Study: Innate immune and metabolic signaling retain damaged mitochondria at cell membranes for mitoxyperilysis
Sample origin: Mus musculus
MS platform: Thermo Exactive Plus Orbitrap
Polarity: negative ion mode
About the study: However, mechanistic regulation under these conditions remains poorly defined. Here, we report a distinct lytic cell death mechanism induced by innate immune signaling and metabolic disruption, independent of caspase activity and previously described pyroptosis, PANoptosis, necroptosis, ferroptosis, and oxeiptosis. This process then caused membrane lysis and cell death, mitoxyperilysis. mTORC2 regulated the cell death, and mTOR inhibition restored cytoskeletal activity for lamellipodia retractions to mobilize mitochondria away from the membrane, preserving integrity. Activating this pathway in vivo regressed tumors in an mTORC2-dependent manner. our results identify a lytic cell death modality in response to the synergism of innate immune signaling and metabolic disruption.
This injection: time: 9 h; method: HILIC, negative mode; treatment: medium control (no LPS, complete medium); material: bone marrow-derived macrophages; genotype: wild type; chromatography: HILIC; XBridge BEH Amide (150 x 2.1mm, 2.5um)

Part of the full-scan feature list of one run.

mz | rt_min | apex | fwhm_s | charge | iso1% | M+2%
350.080 | 11.29 | 3.2e4 | 10 | - | - | -
678.402 | 11.29 | 2.8e4 | 47 | - | - | -
522.283 | 11.33 | 7.3e5 | 25 | 1 | 22 | -
241.119 | 11.33 | 4.3e5 | 15 | 1 | 9 | -
448.307 | 11.33 | 4.0e5 | 12 | 1 | 28 | 27
643.290 | 11.33 | 2.3e5 | 12 | 1 | 25 | -
281.089 | 11.33 | 1.9e5 | 32 | - | - | -
148.044 | 11.33 | 1.8e5 | 25 | - | - | -
645.306 | 11.33 | 1.1e5 | 15 | 1 | 42 | -
451.165 | 11.33 | 1.1e5 | 12 | - | - | -
424.247 | 11.33 | 6.7e4 | 20 | - | - | -
484.283 | 11.33 | 5.2e4 | 10 | - | - | -
314.103 | 11.33 | 4.7e4 | 15 | - | - | -
226.031 | 11.33 | 3.3e4 | 17 | - | - | -
554.347 | 11.37 | 4.2e5 | 10 | - | - | -
542.337 | 11.37 | 2.0e5 | 10 | - | - | -
142.051 | 11.37 | 2.0e5 | 25 | - | - | -
257.043 | 11.37 | 5.8e4 | 40 | - | - | -
200.039 | 11.37 | 4.7e4 | 35 | - | - | -
208.062 | 11.37 | 4.6e4 | 17 | - | - | -
609.306 | 11.37 | 3.4e4 | 10 | - | - | -
546.283 | 11.37 | 3.3e4 | 25 | - | - | -
190.037 | 11.41 | 5.5e5 | 47 | 1 | 5 | -
238.075 | 11.41 | 4.8e5 | 17 | 1 | 7 | -
528.286 | 11.41 | 2.1e5 | 10 | - | - | -
334.252 | 11.41 | 1.1e5 | 12 | - | - | -
520.268 | 11.41 | 6.5e4 | 17 | - | - | -
428.159 | 11.41 | 6.2e4 | 15 | - | - | -
538.315 | 11.41 | 4.0e4 | 27 | - | - | -
336.249 | 11.41 | 3.7e4 | 10 | - | - | -
353.049 | 11.45 | 4.2e5 | 10 | - | - | -
516.322 | 11.45 | 3.5e5 | 10 | - | - | -
595.289 | 11.45 | 3.5e5 | 12 | 1 | 24 | -
392.183 | 11.45 | 3.1e5 | 12 | - | - | -
307.098 | 11.45 | 1.9e5 | 7 | 1 | 21 | -
110.976 | 11.45 | 1.7e5 | 10 | - | - | -
333.111 | 11.45 | 1.5e5 | 12 | - | - | -
433.107 | 11.45 | 1.1e5 | 12 | - | - | -
201.802 | 11.45 | 6.7e4 | 22 | - | - | -
155.866 | 11.45 | 4.9e4 | 52 | - | - | -
329.922 | 11.45 | 4.2e4 | 52 | - | - | -
199.954 | 11.45 | 3.6e4 | 59 | - | - | -
209.934 | 11.45 | 3.5e4 | 57 | - | - | -
478.294 | 11.49 | 8.3e5 | 12 | 1 | 28 | -
198.954 | 11.49 | 4.2e5 | 59 | - | - | -
330.919 | 11.49 | 1.5e5 | 59 | - | - | -
325.129 | 11.49 | 1.4e5 | 10 | - | - | -
494.252 | 11.49 | 1.2e5 | 17 | - | - | -
276.931 | 11.49 | 6.6e4 | 57 | - | - | -
332.916 | 11.49 | 6.2e4 | 59 | - | - | -
502.270 | 11.54 | 4.0e5 | 10 | 1 | 24 | 30
625.338 | 11.54 | 1.9e5 | 10 | 1 | 32 | -
252.941 | 11.54 | 9.6e4 | 59 | - | - | -
197.958 | 11.54 | 9.4e4 | 62 | - | - | -
510.283 | 11.54 | 7.9e4 | 12 | - | - | -
378.149 | 11.54 | 5.7e4 | 10 | - | - | -
510.320 | 11.54 | 5.7e4 | 12 | - | - | -
569.274 | 11.58 | 2.7e5 | 10 | 1 | 25 | -
611.322 | 11.58 | 1.2e5 | 10 | - | - | -
348.156 | 11.58 | 4.0e4 | 15 | - | - | -
170.024 | 11.58 | 3.8e4 | 34 | - | - | -
155.071 | 11.58 | 3.1e4 | 34 | - | - | -
291.102 | 11.58 | 2.7e4 | 49 | - | - | -
415.150 | 11.62 | 7.4e5 | 12 | 1 | 16 | 30
496.268 | 11.62 | 3.7e5 | 17 | 1 | 23 | -
208.935 | 11.62 | 2.8e5 | 66 | - | - | -
276.978 | 11.62 | 2.6e5 | 59 | - | - | -
99.009 | 11.62 | 2.1e5 | 51 | - | - | -
333.059 | 11.62 | 1.4e5 | 120 | - | - | -
194.906 | 11.62 | 1.2e5 | 64 | - | - | -
210.932 | 11.62 | 1.1e5 | 69 | - | - | -
450.263 | 11.62 | 1.1e5 | 10 | - | - | -
158.939 | 11.62 | 1.1e5 | 101 | - | - | -
278.975 | 11.62 | 9.6e4 | 62 | - | - | -
351.102 | 11.62 | 7.4e4 | 12 | - | - | -
488.145 | 11.62 | 6.8e4 | 12 | - | - | -
275.981 | 11.62 | 6.2e4 | 59 | - | - | -
222.991 | 11.62 | 6.2e4 | 62 | - | - | -
317.066 | 11.62 | 5.6e4 | 30 | - | - | -
300.968 | 11.62 | 5.1e4 | 44 | - | - | -
423.124 | 11.62 | 4.9e4 | 10 | - | - | -
336.268 | 11.62 | 4.5e4 | 10 | - | - | -
300.156 | 11.62 | 4.4e4 | 10 | - | - | -
437.267 | 11.62 | 3.8e4 | 79 | - | - | -
277.978 | 11.62 | 3.8e4 | 54 | - | - | -
74.033 | 11.62 | 3.5e4 | 57 | - | - | -
145.062 | 11.62 | 3.3e4 | 81 | - | - | -
97.066 | 11.62 | 3.0e4 | 59 | - | - | -
320.066 | 11.62 | 2.7e4 | 22 | - | - | -
118.023 | 11.66 | 2.5e5 | 49 | - | - | -
265.058 | 11.66 | 1.9e5 | 25 | - | - | -
312.908 | 11.66 | 1.1e5 | 62 | 1 | 31 | 57
259.039 | 11.66 | 4.4e4 | 42 | - | - | -
197.057 | 11.66 | 3.0e4 | 27 | - | - | -
309.101 | 11.66 | 2.9e4 | 64 | - | - | -
241.001 | 11.66 | 2.7e4 | 15 | - | - | -
585.341 | 11.70 | 8.6e5 | 12 | 1 | 29 | 6
585.305 | 11.70 | 2.6e5 | 12 | 1 | 31 | -
262.113 | 11.70 | 1.5e5 | 10 | - | - | -
264.110 | 11.70 | 8.5e4 | 12 | - | - | -
447.192 | 11.70 | 6.3e4 | 12 | - | - | -
314.172 | 11.70 | 5.8e4 | 25 | - | - | -
583.326 | 11.78 | 7.8e5 | 12 | 1 | 31 | -
261.091 | 11.78 | 1.7e5 | 17 | - | - | -
383.013 | 11.78 | 1.2e5 | 22 | - | - | -
180.034 | 11.78 | 7.7e4 | 72 | - | - | -
174.023 | 11.78 | 6.7e4 | 49 | - | - | -
330.167 | 11.78 | 6.5e4 | 20 | - | - | -
265.032 | 11.78 | 6.4e4 | 27 | - | - | -
150.887 | 11.78 | 6.1e4 | 51 | - | - | -
571.326 | 11.78 | 5.0e4 | 10 | - | - | -
119.024 | 11.78 | 3.7e4 | 42 | - | - | -
130.033 | 11.78 | 3.6e4 | 32 | - | - | -
175.061 | 11.78 | 3.0e4 | 29 | - | - | -
313.132 | 11.78 | 2.8e4 | 20 | - | - | -
454.111 | 11.82 | 5.2e5 | 12 | 1 | 20 | 6
311.140 | 11.82 | 1.8e5 | 25 | 1 | 15 | -
167.837 | 11.82 | 1.2e5 | 29 | - | - | -
390.170 | 11.82 | 7.5e4 | 17 | - | - | -
385.009 | 11.82 | 4.6e4 | 22 | - | - | -
174.008 | 11.82 | 4.4e4 | 17 | - | - | -
234.931 | 11.82 | 4.0e4 | 47 | - | - | -
701.516 | 11.82 | 3.6e4 | 54 | - | - | -
134.990 | 11.82 | 2.9e4 | 19 | - | - | -
148.041 | 11.82 | 2.7e4 | 49 | - | - | -
424.155 | 11.86 | 2.7e5 | 10 | - | - | -
192.034 | 11.86 | 1.6e5 | 32 | - | - | -
449.173 | 11.86 | 1.5e5 | 15 | - | - | -
460.131 | 11.86 | 8.7e4 | 10 | - | - | -
250.981 | 11.86 | 7.4e4 | 32 | - | - | -
463.219 | 11.86 | 5.5e4 | 10 | - | - | -
288.909 | 11.86 | 3.9e4 | 30 | - | - | -
442.142 | 11.86 | 3.2e4 | 59 | - | - | -
79.367 | 11.86 | 3.0e4 | 17 | - | - | -
747.502 | 11.86 | 2.9e4 | 39 | - | - | -
557.310 | 11.90 | 5.1e5 | 12 | 1 | 31 | -
258.921 | 11.90 | 1.1e5 | 59 | - | - | -
286.912 | 11.90 | 5.7e4 | 22 | - | - | -
232.925 | 11.90 | 5.7e4 | 47 | - | - | -
110.899 | 11.90 | 4.1e4 | 76 | - | - | -
382.016 | 11.90 | 3.8e4 | 22 | - | - | -
254.938 | 11.90 | 3.8e4 | 54 | - | - | -
172.005 | 11.90 | 3.6e4 | 20 | - | - | -
331.919 | 11.90 | 3.5e4 | 52 | - | - | -
486.257 | 11.90 | 3.2e4 | 10 | - | - | -
136.028 | 11.94 | 6.0e5 | 22 | - | - | -
144.067 | 11.94 | 3.4e5 | 19 | - | - | -
172.958 | 11.94 | 5.8e4 | 42 | - | - | -
135.048 | 11.94 | 3.5e4 | 12 | - | - | -
526.165 | 11.94 | 3.1e4 | 29 | - | - | -
762.533 | 11.94 | 2.9e4 | 27 | - | - | -
133.016 | 11.94 | 2.8e4 | 19 | - | - | -
307.098 | 11.98 | 3.8e5 | 19 | 1 | 18 | -
172.062 | 11.98 | 2.3e5 | 15 | - | - | -
353.049 | 11.98 | 2.3e5 | 12 | - | - | -
280.036 | 11.98 | 1.8e5 | 24 | - | - | -
92.025 | 11.98 | 1.5e5 | 19 | - | - | -
306.058 | 11.98 | 8.6e4 | 24 | - | - | -
152.035 | 11.98 | 7.8e4 | 24 | - | - | -
152.884 | 11.98 | 7.0e4 | 27 | - | - | -
110.025 | 11.98 | 6.9e4 | 27 | - | - | -
222.968 | 11.98 | 6.2e4 | 122 | - | - | -
140.035 | 11.98 | 4.4e4 | 27 | - | - | -
350.151 | 11.98 | 3.0e4 | 10 | - | - | -
608.321 | 11.98 | 2.8e4 | 17 | - | - | -
111.020 | 12.03 | 5.6e5 | 24 | - | - | -
200.056 | 12.03 | 1.7e5 | 24 | - | - | -
282.033 | 12.03 | 5.2e4 | 22 | - | - | -
449.249 | 12.03 | 3.8e4 | 10 | - | - | -
153.031 | 12.03 | 3.8e4 | 24 | - | - | -
122.025 | 12.03 | 2.9e4 | 12 | - | - | -
83.050 | 12.03 | 2.7e4 | 53 | - | - | -
176.002 | 12.07 | 2.9e5 | 27 | - | - | -
371.105 | 12.07 | 1.3e5 | 138 | - | - | -
234.080 | 12.07 | 1.2e5 | 56 | - | - | -
341.080 | 12.07 | 1.2e5 | 10 | - | - | -
406.040 | 12.07 | 1.0e5 | 22 | - | - | -
433.106 | 12.07 | 9.5e4 | 15 | - | - | -
306.067 | 12.07 | 5.9e4 | 12 | - | - | -
222.077 | 12.07 | 5.2e4 | 32 | - | - | -
267.093 | 12.07 | 5.0e4 | 19 | - | - | -
244.059 | 12.07 | 4.3e4 | 24 | - | - | -
185.022 | 12.07 | 3.8e4 | 51 | - | - | -
408.037 | 12.07 | 3.7e4 | 17 | - | - | -
405.044 | 12.07 | 3.5e4 | 15 | - | - | -
326.083 | 12.07 | 3.5e4 | 24 | - | - | -
283.119 | 12.07 | 3.1e4 | 32 | - | - | -
401.135 | 12.11 | 3.0e5 | 12 | 1 | 15 | 27
252.088 | 12.11 | 2.7e5 | 15 | 1 | 12 | -
245.078 | 12.11 | 4.4e4 | 22 | - | - | -
257.078 | 12.11 | 4.4e4 | 24 | - | - | -
96.970 | 12.11 | 4.1e4 | 49 | - | - | -
200.986 | 12.11 | 3.9e4 | 86 | - | - | -
277.156 | 12.15 | 2.3e5 | 46 | 1 | 15 | -
194.046 | 12.15 | 9.1e4 | 27 | - | - | -
514.284 | 12.15 | 8.6e4 | 10 | - | - | -
147.066 | 12.15 | 8.1e4 | 34 | - | - | -
290.088 | 12.15 | 4.2e4 | 19 | - | - | -
199.038 | 12.15 | 3.0e4 | 19 | - | - | -
415.150 | 12.19 | 4.9e5 | 12 | 1 | 16 | 32
261.091 | 12.19 | 2.2e5 | 17 | 1 | 12 | -
324.085 | 12.19 | 8.5e4 | 29 | - | - | -
240.047 | 12.19 | 4.3e4 | 34 | - | - | -
262.945 | 12.19 | 3.1e4 | 7 | - | - | -
133.014 | 12.19 | 3.1e4 | 29 | - | - | -
114.024 | 12.19 | 3.1e4 | 15 | - | - | -
234.049 | 12.19 | 3.1e4 | 27 | - | - | -
96.977 | 12.19 | 3.0e4 | 71 | - | - | -
281.054 | 12.23 | 7.0e5 | 24 | 1 | 11 | 29
326.111 | 12.23 | 6.7e5 | 22 | 1 | 11 | -
303.063 | 12.23 | 5.2e5 | 22 | - | - | -
364.107 | 12.23 | 5.0e5 | 17 | 1 | 12 | -
266.089 | 12.23 | 4.5e5 | 24 | - | - | -
204.070 | 12.23 | 2.6e5 | 53 | 1 | 9 | -
449.174 | 12.23 | 2.1e5 | 17 | - | - | -
220.971 | 12.23 | 1.8e5 | 156 | - | - | -
166.984 | 12.23 | 1.6e5 | 171 | - | - | -
305.060 | 12.23 | 1.4e5 | 22 | - | - | -
363.111 | 12.23 | 1.3e5 | 17 | - | - | -
115.021 | 12.23 | 1.2e5 | 34 | - | - | -
192.998 | 12.23 | 1.2e5 | 29 | - | - | -
235.045 | 12.23 | 1.2e5 | 22 | - | - | -
283.012 | 12.23 | 6.3e4 | 46 | - | - | -
270.975 | 12.23 | 6.1e4 | 51 | - | - | -
89.015 | 12.23 | 5.6e4 | 15 | - | - | -
437.267 | 12.23 | 4.9e4 | 22 | - | - | -
269.015 | 12.23 | 4.7e4 | 15 | - | - | -
426.018 | 12.23 | 4.3e4 | 12 | - | - | -
341.037 | 12.23 | 3.6e4 | 41 | - | - | -
130.996 | 12.23 | 3.6e4 | 12 | - | - | -
398.077 | 12.23 | 3.3e4 | 15 | - | - | -
298.989 | 12.27 | 6.7e5 | 56 | 1 | 8 | -
112.052 | 12.27 | 4.2e5 | 22 | - | - | -
568.268 | 12.27 | 1.6e5 | 10 | 1 | 37 | -
217.034 | 12.27 | 1.3e5 | 29 | - | - | -
222.012 | 12.27 | 1.2e5 | 49 | - | - | -
304.946 | 12.27 | 1.2e5 | 71 | - | - | -
148.028 | 12.27 | 1.0e5 | 22 | - | - | -
251.005 | 12.27 | 7.2e4 | 53 | - | - | -
259.130 | 12.27 | 5.7e4 | 15 | - | - | -
161.046 | 12.27 | 5.5e4 | 24 | - | - | -
89.002 | 12.27 | 5.4e4 | 15 | - | - | -
89.046 | 12.27 | 5.0e4 | 12 | - | - | -
297.084 | 12.27 | 4.2e4 | 22 | - | - | -
243.968 | 12.27 | 3.8e4 | 29 | - | - | -
328.982 | 12.27 | 3.5e4 | 15 | - | - | -
170.082 | 12.27 | 2.9e4 | 17 | - | - | -
293.033 | 12.31 | 6.2e5 | 46 | - | - | -
193.100 | 12.31 | 4.0e5 | 44 | 1 | 9 | -
219.068 | 12.31 | 3.1e5 | 29 | - | - | -
89.015 | 12.31 | 6.6e4 | 12 | - | - | -
299.989 | 12.31 | 6.4e4 | 51 | - | - | -
150.025 | 12.31 | 3.7e4 | 19 | - | - | -
268.801 | 12.31 | 3.6e4 | 49 | - | - | -
216.038 | 12.31 | 3.2e4 | 39 | - | - | -
162.020 | 12.31 | 2.9e4 | 17 | - | - | -
225.024 | 12.35 | 1.0e5 | 27 | - | - | -
287.055 | 12.35 | 4.1e4 | 22 | - | - | -
546.283 | 12.35 | 3.5e4 | 12 | - | - | -
224.028 | 12.35 | 3.1e4 | 19 | - | - | -
522.283 | 12.39 | 6.7e5 | 15 | 1 | 24 | -
251.078 | 12.39 | 2.0e5 | 24 | - | - | -
513.154 | 12.39 | 6.1e4 | 17 | - | - | -
89.032 | 12.39 | 4.4e4 | 46 | - | - | -
89.003 | 12.39 | 4.4e4 | 12 | - | - | -
207.014 | 12.39 | 4.0e4 | 22 | - | - | -
329.482 | 12.39 | 3.3e4 | 17 | - | - | -
258.055 | 12.43 | 2.4e5 | 27 | 1 | 5 | -
205.017 | 12.43 | 1.3e5 | 61 | - | - | -
263.059 | 12.43 | 1.0e5 | 49 | - | - | -
223.009 | 12.43 | 8.1e4 | 49 | - | - | -
625.337 | 12.43 | 8.0e4 | 7 | - | - | -
449.204 | 12.43 | 7.2e4 | 12 | - | - | -
128.999 | 12.43 | 7.0e4 | 41 | - | - | -
294.032 | 12.43 | 6.3e4 | 24 | - | - | -
294.037 | 12.43 | 6.2e4 | 44 | - | - | -
71.049 | 12.43 | 3.4e4 | 15 | - | - | -
133.051 | 12.43 | 3.3e4 | 22 | - | - | -
538.314 | 12.43 | 3.2e4 | 17 | - | - | -
162.042 | 12.47 | 2.9e5 | 36 | - | - | -
623.322 | 12.47 | 2.2e5 | 10 | 1 | 35 | -
229.134 | 12.47 | 8.7e4 | 39 | - | - | -
89.002 | 12.47 | 7.4e4 | 34 | - | - | -
293.114 | 12.47 | 5.9e4 | 29 | - | - | -
208.062 | 12.47 | 4.2e4 | 22 | - | - | -
89.041 | 12.47 | 3.3e4 | 32 | - | - | -
253.038 | 12.47 | 3.2e4 | 17 | - | - | -
839.343 | 12.47 | 2.7e4 | 24 | - | - | -
161.842 | 12.51 | 8.9e5 | 32 | - | - | -
199.805 | 12.51 | 5.6e5 | 10 | - | - | -
643.290 | 12.51 | 1.9e5 | 10 | - | - | -
71.013 | 12.51 | 1.3e5 | 49 | - | - | -
201.802 | 12.51 | 1.1e5 | 12 | - | - | -
645.306 | 12.51 | 1.1e5 | 10 | - | - | -
153.030 | 12.51 | 1.0e5 | 19 | - | - | -
89.015 | 12.51 | 7.6e4 | 17 | - | - | -
316.121 | 12.51 | 7.5e4 | 27 | - | - | -
257.819 | 12.51 | 7.3e4 | 19 | - | - | -
255.822 | 12.51 | 6.9e4 | 29 | - | - | -
125.873 | 12.51 | 6.6e4 | 22 | - | - | -
193.815 | 12.51 | 6.5e4 | 15 | - | - | -
510.319 | 12.51 | 4.8e4 | 10 | - | - | -
125.001 | 12.51 | 4.8e4 | 32 | - | - | -
232.924 | 12.51 | 4.3e4 | 22 | - | - | -
309.108 | 12.51 | 3.8e4 | 39 | - | - | -
159.024 | 12.51 | 3.6e4 | 17 | - | - | -
252.088 | 12.55 | 2.8e5 | 12 | - | - | -
157.027 | 12.55 | 1.0e5 | 19 | - | - | -
218.072 | 12.55 | 9.1e4 | 22 | - | - | -
510.283 | 12.55 | 6.6e4 | 10 | - | - | -
224.067 | 12.55 | 6.4e4 | 36 | - | - | -
189.046 | 12.55 | 4.7e4 | 51 | - | - | -
300.986 | 12.55 | 4.4e4 | 56 | - | - | -
146.046 | 12.55 | 3.6e4 | 82 | - | - | -
65.998 | 12.55 | 3.5e4 | 17 | - | - | -
242.123 | 12.55 | 2.9e4 | 10 | - | - | -
151.045 | 12.55 | 2.9e4 | 17 | - | - | -
494.252 | 12.59 | 1.6e5 | 12 | - | - | -
181.072 | 12.59 | 4.4e4 | 22 | - | - | -
79.957 | 12.59 | 4.0e4 | 10 | - | - | -
90.030 | 12.59 | 3.8e4 | 41 | - | - | -
364.912 | 12.59 | 3.7e4 | 41 | - | - | -
91.031 | 12.59 | 3.1e4 | 34 | - | - | -
152.023 | 12.63 | 4.3e5 | 19 | - | - | -
146.082 | 12.63 | 3.3e5 | 22 | - | - | -
226.968 | 12.63 | 2.3e5 | 73 | - | - | -
88.040 | 12.63 | 2.1e5 | 22 | 1 | 13 | -
136.862 | 12.63 | 1.9e5 | 34 | - | - | -
137.036 | 12.63 | 1.2e5 | 19 | - | - | -
140.010 | 12.63 | 1.1e5 | 22 | - | - | -
219.101 | 12.63 | 9.4e4 | 19 | - | - | -
187.003 | 12.63 | 8.3e4 | 19 | - | - | -
625.337 | 12.63 | 8.2e4 | 10 | - | - | -
108.020 | 12.63 | 7.3e4 | 19 | - | - | -
291.102 | 12.63 | 6.7e4 | 22 | - | - | -
260.071 | 12.63 | 4.4e4 | 66 | - | - | -
682.650 | 12.63 | 3.5e4 | 27 | - | - | -
89.007 | 12.63 | 3.2e4 | 36 | - | - | -
89.012 | 12.63 | 3.0e4 | 39 | - | - | -
694.670 | 12.63 | 2.6e4 | 29 | - | - | -
496.268 | 12.67 | 3.1e5 | 10 | 1 | 24 | -
595.289 | 12.67 | 2.7e5 | 12 | 1 | 33 | -
279.102 | 12.67 | 1.3e5 | 24 | - | - | -
211.061 | 12.67 | 7.2e4 | 262 | - | - | -
89.046 | 12.67 | 5.8e4 | 32 | - | - | -
215.092 | 12.67 | 2.9e4 | 17 | - | - | -
193.013 | 12.71 | 5.9e5 | 19 | - | - | -
97.004 | 12.71 | 4.2e5 | 19 | - | - | -
401.134 | 12.71 | 2.8e5 | 17 | 1 | 14 | 31
195.010 | 12.71 | 1.7e5 | 22 | - | - | -
611.322 | 12.71 | 8.7e4 | 15 | - | - | -
179.035 | 12.71 | 2.8e4 | 19 | - | - | -
114.031 | 12.75 | 5.6e5 | 22 | - | - | -
166.836 | 12.75 | 3.6e5 | 34 | - | - | -
411.108 | 12.75 | 2.9e5 | 27 | 1 | 17 | 35
158.034 | 12.75 | 1.4e5 | 22 | - | - | -
259.129 | 12.75 | 1.0e5 | 12 | - | - | -
465.181 | 12.75 | 9.2e4 | 10 | - | - | -
89.033 | 12.75 | 7.9e4 | 36 | - | - | -
89.016 | 12.75 | 7.1e4 | 12 | - | - | -
296.100 | 12.75 | 6.8e4 | 22 | - | - | -
501.157 | 12.75 | 6.6e4 | 7 | - | - | -
332.076 | 12.75 | 5.8e4 | 24 | - | - | -
351.102 | 12.75 | 4.6e4 | 27 | - | - | -
89.048 | 12.75 | 3.3e4 | 34 | - | - | -
585.341 | 12.79 | 6.0e5 | 10 | 1 | 24 | -
91.633 | 12.79 | 7.7e4 | 15 | - | - | -
227.104 | 12.79 | 4.3e4 | 27 | - | - | -
340.224 | 12.79 | 4.2e4 | 29 | - | - | -
465.129 | 12.79 | 3.4e4 | 10 | - | - | -
694.003 | 12.79 | 2.7e4 | 24 | - | - | -
241.119 | 12.83 | 3.6e5 | 17 | 1 | 16 | -
569.274 | 12.83 | 1.9e5 | 12 | - | - | -
148.991 | 12.83 | 1.3e5 | 56 | - | - | -
89.047 | 12.83 | 5.1e4 | 27 | - | - | -
89.036 | 12.83 | 2.7e4 | 12 | - | - | -
583.326 | 12.87 | 5.6e5 | 10 | 1 | 26 | -
263.023 | 12.87 | 2.7e5 | 63 | 1 | 11 | -
201.054 | 12.87 | 1.2e5 | 32 | - | - | -
229.048 | 12.87 | 8.2e4 | 27 | - | - | -
290.088 | 12.87 | 7.3e4 | 19 | - | - | -
89.015 | 12.87 | 7.1e4 | 17 | - | - | -
316.166 | 12.87 | 6.4e4 | 15 | - | - | -
451.166 | 12.87 | 5.0e4 | 22 | - | - | -
203.051 | 12.87 | 4.6e4 | 27 | - | - | -
96.970 | 12.87 | 4.6e4 | 20 | - | - | -
182.947 | 12.87 | 3.7e4 | 32 | - | - | -
344.183 | 12.87 | 3.3e4 | 10 | - | - | -
227.968 | 12.87 | 2.9e4 | 39 | - | - | -
79.957 | 12.87 | 2.8e4 | 29 | - | - | -
137.987 | 12.92 | 5.9e5 | 20 | - | - | -
526.165 | 12.92 | 2.1e5 | 20 | 1 | 32 | -
232.925 | 12.92 | 4.1e4 | 12 | - | - | -
193.815 | 12.92 | 3.0e4 | 10 | - | - | -
300.156 | 12.96 | 3.9e4 | 15 | - | - | -
669.488 | 12.96 | 3.2e4 | 12 | 1 | 47 | 95
305.081 | 12.96 | 2.7e4 | 36 | - | - | -
139.985 | 13.00 | 3.3e5 | 20 | - | - | -
557.310 | 13.00 | 3.1e5 | 10 | 1 | 25 | -
277.155 | 13.00 | 2.7e5 | 17 | 1 | 18 | -
